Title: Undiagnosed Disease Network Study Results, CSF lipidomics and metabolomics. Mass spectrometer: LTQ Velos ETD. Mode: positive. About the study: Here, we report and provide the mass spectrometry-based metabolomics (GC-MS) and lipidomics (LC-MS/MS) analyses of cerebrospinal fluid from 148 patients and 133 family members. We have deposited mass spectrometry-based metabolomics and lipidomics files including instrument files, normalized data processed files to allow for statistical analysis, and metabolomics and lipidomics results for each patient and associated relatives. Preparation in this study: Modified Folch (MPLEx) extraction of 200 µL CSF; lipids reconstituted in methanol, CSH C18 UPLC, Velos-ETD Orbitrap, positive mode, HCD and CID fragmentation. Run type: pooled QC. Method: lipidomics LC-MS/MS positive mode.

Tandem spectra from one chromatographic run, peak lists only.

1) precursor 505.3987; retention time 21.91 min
161.1479 [11] | 221.1288 [94] |
239.1707 [25] | 253.0758 [8] |
261.1979 [7] | 294.2548 [23] |
295.2118 [13] | 320.3450 [5] |
365.4260 [9] | 399.9694 [7] |
407.3253 [7] | 445.2870 [26] |
446.4879 [19] | 447.3951 [63] |
449.2846 [6] | 469.5305 [7] |
473.4385 [86] | 476.3640 [8] |
485.2805 [11] | 487.4753 [100] |
488.4501 [23] | 497.0452 [71]

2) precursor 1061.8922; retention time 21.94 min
702.6691 [29] | 703.6885 [61] |
1003.1273 [24] | 1003.8304 [100]

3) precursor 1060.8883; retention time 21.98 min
701.7437 [6] | 702.6904 [87] |
703.3344 [3] | 1002.2701 [19] |
1002.9589 [100]

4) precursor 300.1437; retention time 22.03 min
123.1320 [15] | 128.8648 [4] |
144.1781 [12] | 171.0133 [13] |
212.0070 [25] | 223.0726 [15] |
226.0150 [7] | 237.0372 [20] |
240.1211 [56] | 242.9043 [15] |
259.2290 [9] | 281.1924 [14] |
282.1638 [77] | 283.2506 [100]

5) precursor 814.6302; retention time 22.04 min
184.0193 [100] | 184.9961 [3] |
754.5288 [7] | 755.5242 [5] |
796.5971 [14] | 797.6004 [10] |
814.6262 [81]

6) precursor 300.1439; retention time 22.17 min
75.0981 [6] | 106.0454 [7] |
153.1706 [3] | 154.0757 [5] |
156.9203 [4] | 168.0971 [3] |
188.0427 [11] | 232.8814 [5] |
240.0811 [10] | 245.0803 [3] |
258.8526 [5] | 262.1079 [4] |
266.2217 [28] | 282.2495 [61] |
283.2732 [100] | 283.9348 [14]

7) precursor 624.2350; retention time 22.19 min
147.0657 [19] | 149.0448 [27] |
207.0325 [31] | 209.0116 [4] |
221.0843 [100] | 225.0430 [41] |
239.0950 [20] | 281.0511 [34] |
295.1029 [38] | 299.0618 [14] |
304.2631 [3] | 341.0183 [4] |
355.0707 [6] | 369.1217 [10]

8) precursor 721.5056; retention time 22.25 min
465.3320 [23] | 483.2856 [12] |
574.6479 [11] | 575.5863 [11] |
579.4256 [15] | 580.6007 [72] |
595.3440 [20] | 603.5642 [12] |
605.3311 [12] | 623.4028 [13] |
636.3825 [47] | 661.5029 [29] |
662.5447 [17] | 663.3760 [45] |
665.3209 [13] | 675.4598 [14] |
685.4247 [100] | 686.4521 [31] |
692.5605 [12] | 702.4708 [15] |
703.4860 [82] | 704.5845 [70]

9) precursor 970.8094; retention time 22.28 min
182.0323 [3] | 313.1198 [3] |
314.1262 [8] | 369.1826 [10] |
370.1888 [10] | 482.5064 [12] |
558.2125 [18] | 559.2157 [2] |
614.2751 [45] | 614.5957 [3] |
615.2800 [7] | 669.6566 [8] |
670.3402 [28] | 670.6628 [100] |
671.3402 [5] | 671.6681 [7]

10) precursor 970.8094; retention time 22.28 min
614.2530 [9] | 669.8937 [31] |
670.6085 [100] | 913.7895 [5] |
914.7162 [21]

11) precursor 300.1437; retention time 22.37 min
133.0915 [7] | 183.1079 [10] |
189.1829 [6] | 236.8908 [6] |
241.2018 [13] | 243.0957 [5] |
244.2013 [27] | 245.2271 [11] |
258.8680 [9] | 260.1151 [10] |
272.2803 [10] | 282.1522 [52] |
283.2540 [100] | 291.1685 [55]

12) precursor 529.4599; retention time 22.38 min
107.0545 [2] | 111.0890 [2] |
125.1104 [3] | 149.0842 [8] |
167.0388 [8] | 179.0753 [3] |
205.1458 [3] | 219.1624 [20] |
245.1315 [2] | 251.2566 [3] |
259.1463 [6] | 273.2285 [3] |
287.2029 [2] | 301.1869 [2] |
315.2192 [2] | 357.2930 [4] |
381.3162 [2] | 399.3176 [31] |
417.3349 [100] | 473.4252 [5] |
487.4564 [33]

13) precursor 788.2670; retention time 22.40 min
184.0732 [39] | 221.0847 [2] |
237.0791 [100] | 311.0981 [5]

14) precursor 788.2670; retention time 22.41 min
184.0016 [18] | 207.0183 [7] |
237.0186 [100] | 311.0310 [14] |
355.0416 [8] | 371.0088 [9] |
385.0204 [6] | 429.0148 [4] |
445.1294 [7] | 459.0699 [7] |
519.1087 [2] | 533.0320 [5] |
607.1322 [4]

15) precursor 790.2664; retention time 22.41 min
163.0611 [2] | 184.0732 [12] |
207.0686 [3] | 221.0840 [2] |
237.0791 [100] | 238.0801 [27] |
239.0757 [26] | 250.2526 [4] |
262.2528 [45] | 280.2631 [6] |
311.0988 [4] | 313.0955 [3]

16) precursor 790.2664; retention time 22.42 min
207.0341 [9] | 209.0941 [4] |
237.0620 [100] | 238.0687 [37] |
239.0467 [35] | 262.2250 [47] |
311.0999 [9] | 312.2352 [4] |
313.1933 [5] | 355.0378 [6] |
357.0815 [5] | 371.0953 [10] |
372.1396 [4] | 373.1236 [6] |
445.1337 [4] | 447.0802 [6] |
535.2256 [5] | 598.6274 [5] |
609.2165 [9] | 610.6053 [93] |
612.6242 [13] | 628.6102 [39]

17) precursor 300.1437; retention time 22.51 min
123.1126 [9] | 168.1557 [23] |
183.2088 [31] | 192.1389 [13] |
216.2648 [50] | 226.0452 [14] |
243.0055 [13] | 258.2684 [22] |
259.1144 [24] | 263.1696 [18] |
264.2715 [13] | 282.2273 [100] |
283.1441 [78]

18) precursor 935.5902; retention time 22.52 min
181.0262 [9] | 283.1095 [3] |
313.1199 [17] | 369.1826 [25] |
447.2870 [17] | 557.2068 [26] |
579.3813 [3] | 613.2690 [52] |
635.4435 [100] | 669.3315 [26]

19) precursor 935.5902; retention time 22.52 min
613.2946 [9] | 635.4669 [100] |
636.1160 [3] | 669.3701 [23] |
879.5488 [23]

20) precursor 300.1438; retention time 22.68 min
117.0208 [4] | 181.9297 [4] |
189.0416 [10] | 215.1093 [13] |
224.0547 [8] | 240.0760 [86] |
241.9488 [6] | 242.7754 [10] |
253.3005 [5] | 255.1171 [10] |
257.2810 [11] | 258.8258 [10] |
262.0665 [17] | 264.1238 [7] |
269.0964 [13] | 283.3137 [100]

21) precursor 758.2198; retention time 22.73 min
147.0658 [24] | 149.0450 [40] |
207.0326 [12] | 221.0845 [45] |
223.0639 [3] | 225.0432 [19] |
239.0951 [9] | 266.9993 [8] |
281.0513 [100] | 285.0098 [8] |
299.0619 [43] | 326.9662 [13] |
341.0179 [73] | 344.9767 [10] |
355.0703 [39] | 359.0287 [32] |
400.9852 [5] | 415.0370 [50] |
429.0888 [15] | 475.0038 [6] |
503.1074 [4] | 578.5871 [5]

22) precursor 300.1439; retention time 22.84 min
81.0727 [7] | 106.1375 [8] |
170.1705 [3] | 202.1078 [10] |
211.1205 [6] | 232.1068 [5] |
239.2689 [2] | 240.2831 [21] |
241.1760 [4] | 245.1799 [5] |
256.2564 [3] | 282.2038 [78] |
283.3415 [100] | 284.3006 [4]

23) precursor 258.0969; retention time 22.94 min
86.9177 [8] | 101.0836 [6] |
137.0930 [10] | 143.1160 [11] |
156.1683 [7] | 166.0236 [7] |
172.0221 [8] | 183.2337 [6] |
197.1543 [9] | 197.9876 [37] |
199.0119 [25] | 199.9727 [12] |
202.1477 [11] | 214.1495 [8] |
216.0113 [7] | 220.1688 [8] |
221.9344 [10] | 223.1709 [11] |
226.2205 [16] | 229.1190 [11] |
240.1906 [100] | 241.2744 [72]

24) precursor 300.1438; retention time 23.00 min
137.0375 [9] | 171.1442 [9] |
193.0782 [16] | 222.1406 [14] |
241.8149 [15] | 245.1973 [31] |
250.2257 [15] | 280.9753 [30] |
283.1819 [100]

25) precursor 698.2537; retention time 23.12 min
147.0656 [22] | 149.0448 [35] |
167.0555 [3] | 207.0324 [31] |
209.0116 [4] | 221.0844 [100] |
225.0430 [44] | 239.0949 [17] |
281.0511 [43] | 295.1030 [31] |
299.0618 [19] | 341.0177 [3] |
355.0700 [8] | 369.1219 [13]

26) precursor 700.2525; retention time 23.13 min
147.0657 [26] | 149.0449 [41] |
207.0325 [32] | 208.0326 [7] |
209.0284 [9] | 221.0844 [100] |
222.0848 [27] | 223.0811 [30] |
225.0431 [42] | 226.0433 [11] |
227.0393 [13] | 239.0949 [18] |
281.0511 [34] | 282.0516 [14] |
283.0482 [23] | 295.1031 [25] |
296.1036 [10] | 297.1008 [16] |
299.0616 [14] | 301.0586 [9] |
369.1218 [7] | 371.1205 [9]

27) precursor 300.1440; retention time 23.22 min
114.1127 [7] | 115.9019 [5] |
133.1112 [9] | 137.1794 [4] |
142.1039 [16] | 151.9216 [3] |
175.2234 [6] | 192.0952 [9] |
242.0382 [8] | 256.9813 [3] |
258.2599 [6] | 263.0875 [9] |
273.1443 [10] | 282.3082 [100] |
283.2526 [77]

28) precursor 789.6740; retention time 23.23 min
184.0318 [100] | 184.9956 [25] |
185.9950 [8] | 733.2847 [4] |
771.5927 [27] | 772.6437 [2]

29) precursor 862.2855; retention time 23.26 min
207.0228 [7] | 223.0788 [2] |
237.0836 [100] | 266.9856 [3] |
281.0506 [3] | 311.0655 [15] |
341.0031 [3] | 355.0779 [9] |
371.0588 [9] | 385.1624 [5] |
429.1086 [4] | 445.1004 [7] |
459.1118 [6] | 519.1427 [2] |
533.1030 [5] | 587.4029 [2] |
607.2579 [7] | 681.1404 [4] |
781.6784 [3] | 802.6558 [53] |
803.6813 [27] | 844.7868 [3]

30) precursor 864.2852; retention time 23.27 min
163.0607 [2] | 184.0732 [2] |
207.0682 [3] | 223.0641 [3] |
237.0793 [100] | 238.0799 [26] |
239.0757 [22] | 311.0982 [5] |
528.3131 [2]
